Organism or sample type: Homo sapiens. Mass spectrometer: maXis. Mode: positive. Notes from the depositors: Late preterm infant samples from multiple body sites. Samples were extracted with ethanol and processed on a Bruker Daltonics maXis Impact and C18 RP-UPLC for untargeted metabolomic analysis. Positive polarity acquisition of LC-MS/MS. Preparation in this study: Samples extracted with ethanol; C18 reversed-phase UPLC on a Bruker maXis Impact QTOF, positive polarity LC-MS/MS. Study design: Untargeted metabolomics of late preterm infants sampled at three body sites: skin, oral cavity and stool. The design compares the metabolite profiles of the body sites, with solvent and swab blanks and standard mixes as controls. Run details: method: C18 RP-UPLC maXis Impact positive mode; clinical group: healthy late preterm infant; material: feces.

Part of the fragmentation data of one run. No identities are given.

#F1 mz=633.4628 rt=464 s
above 25% of base peak:
633.4642
below 25%:
630.2515 / 631.2536 / 261.1113 / 409.1353 / 410.1334 / 631.4409 / 337.1111 / 549.3216 / 262.1158 / 508.2051 / 631.3914 / 630.1590 / 411.1454

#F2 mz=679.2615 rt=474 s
above 25% of base peak:
365.1405 / 677.4910 / 337.1090
below 25%:
366.1451 / 338.1129 / 184.0749 / 367.1465 / 339.1179 / 676.4512 / 185.0761

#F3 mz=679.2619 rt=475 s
above 25% of base peak:
365.1406 / 677.4911 / 337.1096
below 25%:
366.1431 / 338.1110 / 184.0756 / 367.1437 / 339.1173 / 337.0509 / 185.0782

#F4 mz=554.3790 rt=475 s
above 25% of base peak:
554.3811
below 25%:
551.3716 / 552.3780 / 551.8704 / 505.3447 / 133.0884 / 203.1211

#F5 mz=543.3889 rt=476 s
above 25% of base peak:
337.1108 / 447.3014 / 505.3359 / 331.2134 / 389.2555
below 25%:
175.1361 / 233.0788 / 338.1186 / 448.2984 / 117.0910 / 163.0790 / 528.4863

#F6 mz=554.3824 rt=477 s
above 25% of base peak:
554.3815
below 25%:
551.3759 / 552.3912 / 117.0913 / 337.1085

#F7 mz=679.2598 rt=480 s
above 25% of base peak:
365.1401 / 677.4889 / 337.1090
below 25%:
366.1428 / 338.1137 / 184.0756 / 367.1451 / 677.3707 / 243.1024 / 677.2467 / 89.0607

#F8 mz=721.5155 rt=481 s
above 25% of base peak:
721.5164 / 184.0749
below 25%:
719.4536 / 337.1061 / 719.5137 / 89.0622 / 718.5835

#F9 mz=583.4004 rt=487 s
above 25% of base peak:
583.4008
below 25%:
558.0243 / 580.4000 / 133.0865 / 337.1081 / 177.1148 / 89.0630 / 581.4140 / 117.0922 / 267.1525 / 580.8986

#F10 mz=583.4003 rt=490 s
above 25% of base peak:
583.3999
below 25%:
337.1106 / 175.1359 / 267.1613 / 580.3934 / 558.0240 / 389.2565 / 505.3397 / 581.3990 / 580.8928 / 563.3736 / 295.0832 / 447.2946 / 157.1042

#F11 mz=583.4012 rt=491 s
above 25% of base peak:
583.4009
below 25%:
267.1568 / 337.1060 / 117.0959 / 505.3369 / 581.3809 / 389.2599 / 175.1348 / 580.3835 / 133.0879 / 255.1495 / 263.9995

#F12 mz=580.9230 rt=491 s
above 25% of base peak:
262.9981 / 180.9909 / 235.0035
below 25%:
337.1074 / 244.9842 / 237.0524 / 267.1577 / 117.0929 / 505.3349 / 319.0567 / 219.0068 / 264.0032 / 233.1709 / 447.2942

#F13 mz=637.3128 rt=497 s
above 25% of base peak:
581.2494 / 637.3124 / 393.0908 / 582.2532 / 525.1857 / 337.0276
below 25%:
526.1888 / 147.1183 / 583.2545 / 394.0938 / 469.1235 / 239.0490 / 338.0313 / 295.1126

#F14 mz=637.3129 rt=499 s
above 25% of base peak:
581.2496 / 637.3131 / 393.0906 / 582.2524 / 525.1856 / 337.0264
below 25%:
147.1184 / 526.1893 / 583.2527 / 394.0949 / 469.1212 / 239.0484 / 338.0288 / 325.2039

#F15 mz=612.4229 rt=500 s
above 25% of base peak:
612.4223
below 25%:
609.3434 / 117.0925 / 180.9930 / 315.0975 / 610.3544 / 175.1371 / 609.4266 / 269.1341 / 610.4176 / 609.9170

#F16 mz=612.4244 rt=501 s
above 25% of base peak:
612.4217
below 25%:
609.3464 / 180.9903 / 610.3568 / 315.1015 / 609.4215 / 269.1396 / 117.0923 / 609.9151 / 317.1756 / 561.2458 / 313.2018 / 259.0376 / 389.1783

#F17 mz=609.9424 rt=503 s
above 25% of base peak:
389.2543 / 175.1336 / 447.2952 / 117.0941 / 180.9903 / 563.3789 / 607.4182 / 233.1779 / 337.1057 / 608.4291 / 417.2369 / 265.1187 / 607.4610 / 505.3413

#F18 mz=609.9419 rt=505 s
above 25% of base peak:
447.2943 / 180.9894 / 337.1093 / 505.3438 / 389.2513 / 117.0913 / 331.2107 / 186.1251 / 608.4196 / 157.1267 / 99.0074 / 157.1021

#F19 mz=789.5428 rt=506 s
above 25% of base peak:
184.0746 / 789.5426
below 25%:
185.0763 / 337.1075 / 786.6159 / 309.2818 / 445.2399 / 787.6110 / 787.5432 / 365.1324 / 184.0402 / 310.2835 / 786.5155 / 551.3160

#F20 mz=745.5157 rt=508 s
above 25% of base peak:
745.5140 / 184.0743
below 25%:
310.2824 / 309.2809

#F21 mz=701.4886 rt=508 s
above 25% of base peak:
701.4883 / 184.0748
below 25%:
309.2856 / 365.1346 / 659.2911 / 185.0798 / 699.4470 / 311.2917 / 310.2854 / 698.4657 / 125.0022 / 660.2986

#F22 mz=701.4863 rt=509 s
above 25% of base peak:
701.4878 / 184.0745
below 25%:
309.2782 / 185.0774 / 365.1361 / 699.4468 / 184.0419 / 337.1082 / 310.2831 / 311.2850 / 439.3878

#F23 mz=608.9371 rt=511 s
above 25% of base peak:
309.2824
below 25%:
310.2843 / 337.1081 / 115.0749 / 605.9075 / 365.1449 / 606.4284 / 605.5243 / 605.4078 / 606.5254

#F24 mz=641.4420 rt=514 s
above 25% of base peak:
641.4411
below 25%:
337.1078 / 325.1999 / 638.5453 / 326.2030 / 117.0920 / 309.2887 / 447.2985 / 639.4077 / 175.1314 / 338.1122 / 389.2590 / 255.1562 / 157.1053

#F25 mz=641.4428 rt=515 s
above 25% of base peak:
641.4421
below 25%:
325.2012 / 337.1077 / 175.1337 / 117.0920 / 447.2922 / 389.2514 / 505.3362 / 638.5446 / 621.4165 / 639.4268 / 638.9266 / 563.3810 / 331.2193

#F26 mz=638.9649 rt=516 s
above 25% of base peak:
325.2013 / 337.1093 / 175.1343 / 505.3413 / 233.1773 / 447.2962 / 117.0920 / 389.2545 / 157.1230 / 563.3797 / 309.2878 / 186.1225
below 25%:
621.4308 / 313.1974

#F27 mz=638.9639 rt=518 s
above 25% of base peak:
325.1991 / 337.1048 / 175.1327 / 505.3445 / 117.0927 / 389.2517 / 637.4512 / 447.3065 / 157.1052
below 25%:
621.4231 / 563.3770 / 313.1997 / 331.2164 / 233.1787

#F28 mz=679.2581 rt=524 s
above 25% of base peak:
365.1387 / 337.1074
below 25%:
366.1404 / 338.1126 / 367.1460 / 677.4485 / 184.0766 / 676.4553 / 677.3915 / 365.0358 / 282.2792 / 339.1120

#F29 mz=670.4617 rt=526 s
above 25% of base peak:
670.4627
below 25%:
117.0919 / 389.2535 / 447.2990 / 667.4551 / 337.1085 / 667.5016 / 175.1343 / 668.5219 / 365.1284 / 186.1242 / 621.4104 / 667.4014 / 505.3363

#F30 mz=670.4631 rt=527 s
above 25% of base peak:
670.4643
below 25%:
389.2549 / 365.1406 / 447.2924 / 667.5119 / 505.3373 / 117.0901 / 175.1337 / 563.3834 / 291.2209 / 621.4128 / 668.5276 / 667.4537 / 325.2003

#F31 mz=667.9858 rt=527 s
above 25% of base peak:
175.1341 / 664.5606 / 447.2979 / 665.5668 / 505.3319 / 389.2545 / 117.0921 / 233.1759 / 563.3849 / 157.1032 / 365.1375 / 337.1076 / 283.2636 / 325.2041

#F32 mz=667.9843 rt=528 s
above 25% of base peak:
389.2538 / 175.1340 / 563.3845 / 117.0925 / 233.1762 / 505.3386 / 447.2946 / 313.2031 / 664.5649 / 186.1273 / 331.2124 / 665.5656 / 365.1373 / 157.1236

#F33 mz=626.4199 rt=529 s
above 25% of base peak:
623.0385 / 624.0386
below 25%:
626.4188 / 541.0138 / 622.0340 / 559.0228 / 540.0135 / 478.9962 / 542.0189 / 476.9992 / 456.9930 / 477.9959 / 416.9741 / 415.9784

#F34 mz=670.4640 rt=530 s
above 25% of base peak:
670.4635
below 25%:
447.3004 / 117.0922 / 407.2037 / 505.3414 / 389.2574 / 563.3806 / 621.4241 / 313.2032 / 175.1351 / 115.0771 / 157.1036 / 331.2092 / 365.1367

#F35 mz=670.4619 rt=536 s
above 25% of base peak:
670.4608
below 25%:
329.2010 / 365.1363 / 115.0747 / 197.0072 / 667.4019 / 215.0206 / 151.0039 / 445.2865 / 668.4430 / 337.1142 / 233.0294 / 447.2935 / 667.4847

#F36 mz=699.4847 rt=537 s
above 25% of base peak:
184.0743 / 699.4846
below 25%:
117.0906 / 185.0760 / 184.0389 / 311.2982 / 125.0000 / 175.1349 / 447.2998 / 563.3829 / 389.2495 / 505.3413 / 697.4697 / 233.1789

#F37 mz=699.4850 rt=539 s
above 25% of base peak:
699.4832 / 184.0746
below 25%:
117.0917 / 447.2946 / 563.3799 / 505.3388 / 185.0775 / 233.1761 / 175.1347 / 337.1083 / 621.4290 / 124.9980 / 389.2545 / 313.2015

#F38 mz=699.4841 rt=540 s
above 25% of base peak:
699.4832 / 184.0744
below 25%:
175.1334 / 505.3371 / 389.2546 / 117.0930 / 563.3813 / 447.2900 / 233.1767 / 621.4260 / 331.2115 / 309.2798 / 313.2010 / 679.4617

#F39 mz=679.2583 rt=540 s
above 25% of base peak:
365.1383 / 337.1068 / 366.1416
below 25%:
338.1106 / 117.0926 / 108.0870 / 175.1342 / 157.1251 / 367.1447 / 115.0759 / 137.1078 / 87.0457 / 233.1746 / 99.0806

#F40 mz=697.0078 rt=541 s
above 25% of base peak:
117.0915 / 447.2983 / 389.2524 / 233.1746 / 679.4615 / 563.3820 / 505.3371 / 175.1327 / 621.4247 / 157.1230 / 331.2161 / 157.1055 / 390.2566 / 371.2412

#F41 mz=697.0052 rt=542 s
above 25% of base peak:
117.0921 / 447.2981 / 175.1342 / 505.3375 / 563.3783 / 157.1060 / 389.2564 / 621.4279 / 331.2125 / 255.1582 / 115.0752 / 679.4663 / 233.1740 / 99.0801

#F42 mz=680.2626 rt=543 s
above 25% of base peak:
365.1389 / 337.1069
below 25%:
366.1413 / 338.1107 / 117.0924 / 175.1341 / 87.0454 / 367.1451 / 115.0759 / 157.1232 / 108.0869 / 677.9500 / 99.0819 / 677.4544

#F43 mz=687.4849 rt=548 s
above 25% of base peak:
684.4608 / 684.9613 / 685.4644 / 115.0751
below 25%:
685.9638 / 387.2394 / 117.0913 / 445.2847 / 184.0740 / 389.2472 / 173.1177 / 447.2945 / 503.3301 / 329.1929

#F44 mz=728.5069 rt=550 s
above 25% of base peak:
728.5051
below 25%:
184.0736 / 725.8417 / 725.5070 / 726.1690 / 117.0925 / 447.2947 / 724.9734 / 389.2550 / 679.4613 / 505.3389 / 726.5051 / 563.3807 / 175.1353

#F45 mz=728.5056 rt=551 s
above 25% of base peak:
728.5046
below 25%:
184.0741 / 725.5068 / 117.0920 / 725.8357 / 389.2515 / 447.2967 / 726.1661 / 724.9738 / 175.1331 / 505.3419 / 679.4634 / 563.3803 / 233.1756

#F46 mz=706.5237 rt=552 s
above 25% of base peak:
184.0744 / 365.1382
below 25%:
117.0913 / 175.1337 / 366.1427 / 157.1237 / 108.0879 / 99.0818 / 115.0772 / 185.0770 / 87.0450 / 233.1764 / 137.1066 / 702.9623

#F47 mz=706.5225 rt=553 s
above 25% of base peak:
184.0742 / 365.1387
below 25%:
117.0916 / 175.1344 / 108.0866 / 115.0757 / 87.0455 / 366.1420 / 157.1232 / 99.0831 / 233.1769 / 137.1055 / 702.9710 / 185.0779

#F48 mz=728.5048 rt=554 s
above 25% of base peak:
728.5052
below 25%:
184.0743 / 447.2953 / 505.3377 / 117.0923 / 563.3815 / 725.5056 / 389.2547 / 725.8392 / 621.4227 / 726.1732 / 175.1320 / 157.1047 / 186.1252

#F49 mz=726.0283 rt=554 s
above 25% of base peak:
117.0914 / 505.3388 / 447.2947 / 563.3814 / 184.0748 / 621.4243 / 175.1334 / 389.2542 / 186.1249 / 679.4731 / 157.1029 / 337.1058 / 448.3000 / 724.4751

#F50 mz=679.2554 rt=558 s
above 25% of base peak:
365.1383 / 337.1077
below 25%:
366.1415 / 338.1102 / 367.1441 / 677.5742 / 101.0615 / 677.4640 / 264.2720 / 282.2787 / 339.1148 / 365.0279

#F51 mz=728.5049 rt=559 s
above 25% of base peak:
728.5037
below 25%:
184.0746 / 725.8391 / 726.1621 / 725.5042 / 726.5095 / 115.0757 / 337.1062 / 117.0917 / 447.2979 / 186.1268 / 726.9891 / 563.3799 / 309.2805

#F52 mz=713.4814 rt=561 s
above 25% of base peak:
713.4812
below 25%:
184.0751 / 115.0759 / 389.2497 / 87.0448 / 447.2969 / 175.1352 / 621.4219 / 505.3328 / 679.4709 / 690.9822 / 117.0914 / 337.1042 / 643.5311

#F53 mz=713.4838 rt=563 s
above 25% of base peak:
713.4811
below 25%:
184.0747 / 117.0902 / 690.4772 / 389.2511 / 157.1210 / 87.0451 / 621.4228 / 175.1348 / 309.2798 / 99.0820 / 505.3339 / 447.2913 / 115.0753

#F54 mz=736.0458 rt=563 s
above 25% of base peak:
184.0743
below 25%:
175.1335 / 117.0914 / 108.0871 / 157.1231 / 115.0759 / 87.0461 / 99.0809 / 137.1076 / 233.1789 / 185.0762 / 309.2827 / 421.2387 / 79.0661

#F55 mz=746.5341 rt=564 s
above 25% of base peak:
117.0918 / 184.0744 / 447.2954 / 389.2532 / 505.3386 / 175.1339 / 563.3799 / 679.4630 / 621.4198 / 233.1766 / 186.1262 / 331.2149 / 737.5043 / 157.1224

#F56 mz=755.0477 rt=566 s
above 25% of base peak:
447.2945 / 117.0922 / 505.3380 / 389.2506 / 175.1333 / 563.3802 / 184.0741 / 621.4219 / 233.1773 / 679.4651 / 186.1246 / 331.2117 / 737.5090 / 115.0763

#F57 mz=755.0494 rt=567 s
above 25% of base peak:
505.3395 / 389.2543 / 621.4255 / 184.0742 / 447.2943 / 175.1334 / 563.3792 / 117.0911 / 679.4662 / 157.1037 / 186.1253 / 233.1752 / 157.1235 / 331.2112

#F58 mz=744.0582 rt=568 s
above 25% of base peak:
117.0915 / 447.2952 / 115.0761 / 621.4210 / 389.2527 / 563.3769 / 505.3384 / 175.1343 / 184.0734 / 679.4671 / 233.1763 / 737.5035 / 742.5049 / 99.0818

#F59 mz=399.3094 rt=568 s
above 25% of base peak:
399.3087
below 25%:
396.4573 / 115.9637 / 117.9614 / 133.9748 / 95.0864 / 227.1649 / 331.9568 / 116.9690

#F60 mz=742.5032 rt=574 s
above 25% of base peak:
742.5023
below 25%:
87.0452 / 739.0266 / 719.4954 / 184.0750 / 115.0771 / 739.5270 / 739.6127 / 475.2907 / 117.0913 / 233.1755 / 738.5092 / 389.2531 / 157.1045
